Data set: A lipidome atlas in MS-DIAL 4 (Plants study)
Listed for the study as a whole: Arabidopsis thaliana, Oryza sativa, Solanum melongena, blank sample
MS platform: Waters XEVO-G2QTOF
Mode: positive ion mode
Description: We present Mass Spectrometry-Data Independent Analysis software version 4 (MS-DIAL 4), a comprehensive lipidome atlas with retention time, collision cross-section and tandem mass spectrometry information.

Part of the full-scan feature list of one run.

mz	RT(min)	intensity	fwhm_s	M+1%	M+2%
139.120	6.95	4.4e2	12	-	-
764.530	6.95	4.3e2	9	-	-
782.643	6.95	4.0e2	7	-	-
886.746	6.97	2.7e3	7	44	-
615.579	6.97	2.6e3	6	-	-
595.486	6.97	1.7e3	8	-	-
1230.149	6.97	1.4e3	4	-	-
972.523	6.97	1.3e3	7	-	-
579.515	6.97	1.1e3	5	-	-
942.808	6.97	1.0e3	7	79	-
191.178	6.97	9.1e2	11	-	-
121.123	6.97	7.7e2	15	-	-
688.491	6.97	6.0e2	8	-	-
812.653	7.00	2.2e3	6	64	-
628.601	7.00	1.6e3	7	-	-
695.610	7.00	1.1e3	7	-	-
1011.855	7.00	1.0e3	17	-	-
677.607	7.00	7.4e2	6	-	-
631.611	7.00	6.7e2	7	-	-
553.426	7.00	5.8e2	8	-	-
710.480	7.02	4.2e2	16	-	-
228.200	7.02	4.0e2	8	-	-
198.160	7.02	3.2e2	13	-	-
393.297	7.02	2.8e2	4	-	-
644.593	7.04	1.4e3	8	-	-
740.677	7.04	1.3e3	11	-	-
648.626	7.04	9.8e2	6	-	-
371.314	7.04	6.8e2	12	-	-
781.545	7.04	3.7e2	9	-	-
428.385	7.04	3.6e2	12	-	-
649.626	7.04	9.1e2	7	-	-
1128.896	7.04	6.0e2	7	83	-
413.272	7.04	4.9e2	2	-	-
838.685	7.04	4.6e2	4	-	-
646.609	7.04	2.8e2	2	-	-
912.762	7.05	1.9e3	7	86	-
1466.997	7.05	1.3e3	5	71	39
580.459	7.05	1.2e3	2	-	-
756.668	7.05	9.5e2	3	-	-
449.337	7.05	8.4e2	31	-	-
553.438	7.05	6.5e2	17	-	-
297.261	7.05	6.5e2	2	-	-
674.633	7.05	4.9e2	2	-	-
716.505	7.05	4.4e2	2	-	-
969.824	7.05	4.3e2	3	-	-
170.129	7.05	2.4e3	185	-	-
551.421	7.05	1.9e3	3	-	-
828.639	7.05	1.3e3	4	50	29
892.535	7.05	1.0e3	21	-	-
536.438	7.05	9.7e2	15	-	-
780.632	7.05	8.9e2	3	-	-
338.341	7.05	8.3e2	18	-	-
419.313	7.05	6.1e2	5	-	-
839.697	7.05	4.6e2	2	-	-
151.099	7.05	4.6e2	21	-	-
425.796	7.05	3.2e2	8	-	-
420.308	7.05	3.0e2	4	-	-
610.613	7.06	1.7e3	8	-	-
720.623	7.06	8.3e2	8	-	-
780.553	7.06	6.7e2	10	-	-
847.279	7.06	5.8e2	4	-	-
876.706	7.06	5.2e2	2	-	-
594.471	7.06	5.1e2	2	-	-
651.639	7.06	5.0e2	4	-	-
139.124	7.06	3.2e2	3	-	-
1032.842	7.06	1.4e3	14	-	-
427.379	7.06	1.3e3	6	-	-
755.683	7.06	1.2e3	4	-	-
740.648	7.06	7.4e2	3	-	-
712.486	7.06	7.1e2	3	-	-
782.562	7.06	5.1e2	15	-	-
746.533	7.06	4.7e2	3	-	-
128.109	7.06	4.0e2	15	-	-
680.611	7.06	4.0e2	3	-	-
744.524	7.06	4.0e2	2	-	-
149.024	7.07	1.4e3	34	-	-
636.638	7.07	1.1e3	5	44	-
747.620	7.07	8.0e2	3	-	-
895.550	7.07	5.4e2	9	-	-
728.650	7.07	4.2e2	4	-	-
723.677	7.08	9.8e2	6	-	-
892.510	7.08	7.8e2	3	-	-
846.292	7.08	7.1e2	4	-	-
568.422	7.08	5.8e2	15	-	-
205.082	7.08	3.1e2	9	-	-
722.662	7.10	2.4e3	6	-	-
620.614	7.10	1.3e3	7	-	-
800.746	7.10	1.2e3	4	47	-
781.661	7.10	8.6e2	3	-	-
743.521	7.10	7.6e2	4	-	-
1030.825	7.11	1.8e3	12	-	-
894.541	7.11	1.8e3	5	45	32
633.584	7.11	8.9e2	11	-	-
726.657	7.11	6.8e2	5	-	-
580.459	7.11	5.6e2	14	-	-
195.122	7.11	5.5e2	26	-	-
717.641	7.11	5.3e2	12	-	-
634.613	7.11	5.1e2	9	-	-
716.521	7.11	4.8e2	9	-	-
199.172	7.11	4.4e2	23	-	-
721.618	7.11	4.3e2	7	-	-
602.547	7.11	3.6e2	6	-	-
747.609	7.12	2.0e3	7	-	-
712.645	7.12	1.1e3	12	-	-
907.517	7.12	1.1e3	8	-	-
690.630	7.12	5.7e2	10	-	-
601.548	7.12	4.8e2	5	-	-
163.149	7.12	3.3e2	11	-	-
177.162	7.12	3.1e2	6	-	-
938.780	7.15	2.2e3	8	-	-
1016.841	7.15	2.0e3	16	61	-
906.738	7.15	9.5e2	6	-	-
901.747	7.15	8.9e2	6	-	-
597.518	7.15	7.0e2	9	-	-
942.820	7.15	5.9e2	15	-	-
764.522	7.15	5.7e2	13	-	-
928.735	7.18	1.9e3	4	-	-
797.630	7.18	1.6e3	6	-	-
1031.823	7.18	1.4e3	12	-	-
784.541	7.18	1.0e3	8	38	-
942.795	7.18	8.7e2	12	-	-
819.614	7.18	7.0e2	6	-	-
660.618	7.18	6.9e2	12	-	-
941.793	7.18	5.9e2	14	-	-
943.681	7.18	4.5e2	15	-	-
659.626	7.20	1.3e3	12	-	-
191.108	7.20	7.4e2	6	-	-
393.284	7.20	6.1e2	12	-	-
778.536	7.20	4.1e2	17	-	-
889.764	7.20	4.1e2	12	-	-
754.670	7.20	3.6e2	12	-	-
714.511	7.23	9.1e2	15	59	-
809.678	7.23	8.1e2	9	-	-
808.676	7.23	6.3e2	6	-	-
642.604	7.23	4.0e2	12	-	-
1017.854	7.25	1.8e3	7	-	-
911.651	7.25	1.6e3	6	-	-
712.485	7.25	1.2e3	12	-	-
782.636	7.25	7.3e2	6	-	-
674.640	7.25	6.8e2	9	-	-
944.808	7.25	5.1e2	12	-	-
125.109	7.25	4.2e2	12	-	-
757.566	7.25	3.8e2	19	-	-
128.108	7.25	3.7e2	7	-	-
774.624	7.25	3.1e2	6	-	-
649.649	7.28	8.0e2	10	-	-
371.315	7.28	4.8e2	11	-	-
103.113	7.28	4.5e2	36	-	-
698.660	7.30	2.4e3	11	68	-
296.332	7.30	2.2e3	6	-	-
618.627	7.30	1.5e3	6	-	-
619.621	7.30	8.9e2	6	-	-
551.421	7.30	7.5e2	6	-	-
121.119	7.30	6.2e2	11	-	-
581.530	7.30	6.1e2	4	-	-
413.266	7.30	2.7e2	16	-	-
594.480	7.32	2.7e3	7	52	-
893.528	7.32	1.4e3	11	-	-
615.587	7.32	8.7e2	4	-	-
635.614	7.32	6.7e2	6	-	-
419.321	7.32	6.5e2	13	-	-
627.600	7.32	5.8e2	12	-	-
595.468	7.32	4.8e2	8	-	-
703.619	7.32	3.1e2	8	-	-
878.720	7.34	8.7e2	4	-	-
690.514	7.34	6.4e2	3	-	-
891.048	7.34	5.5e2	6	-	-
955.663	7.34	3.3e2	4	-	-
665.660	7.35	1.4e3	2	-	-
629.579	7.35	1.3e3	5	-	-
251.186	7.35	7.4e2	18	-	-
561.544	7.35	5.9e2	6	-	-
782.560	7.35	3.8e2	8	-	-
855.751	7.35	3.5e2	5	-	-
129.102	7.36	1.0e3	9	-	-
534.414	7.36	9.6e2	5	-	-
710.643	7.36	2.4e3	5	53	-
862.615	7.36	1.9e3	5	67	-
427.375	7.36	1.1e3	14	22	-
619.646	7.36	6.5e2	2	-	-
699.653	7.36	6.3e2	3	-	-
806.723	7.36	6.1e2	2	-	-
543.491	7.36	5.8e2	10	-	-
1011.844	7.36	2.9e2	5	-	-
895.557	7.37	7.1e2	1	-	-
1018.778	7.37	5.8e2	3	-	-
650.654	7.37	9.2e2	9	-	-
638.554	7.37	8.0e2	2	-	-
637.555	7.37	5.9e2	2	-	-
699.679	7.37	5.5e2	3	-	-
629.601	7.37	4.5e2	1	-	-
831.669	7.37	3.4e2	4	-	-
890.043	7.38	1.0e3	5	73	-
190.960	7.38	9.5e2	11	-	-
726.662	7.38	6.0e2	4	-	-
139.124	7.38	5.1e2	14	-	-
650.628	7.38	2.8e2	3	-	-
837.739	7.38	2.7e2	2	-	-
980.273	7.38	2.2e3	4	-	-
724.686	7.38	1.2e3	4	-	-
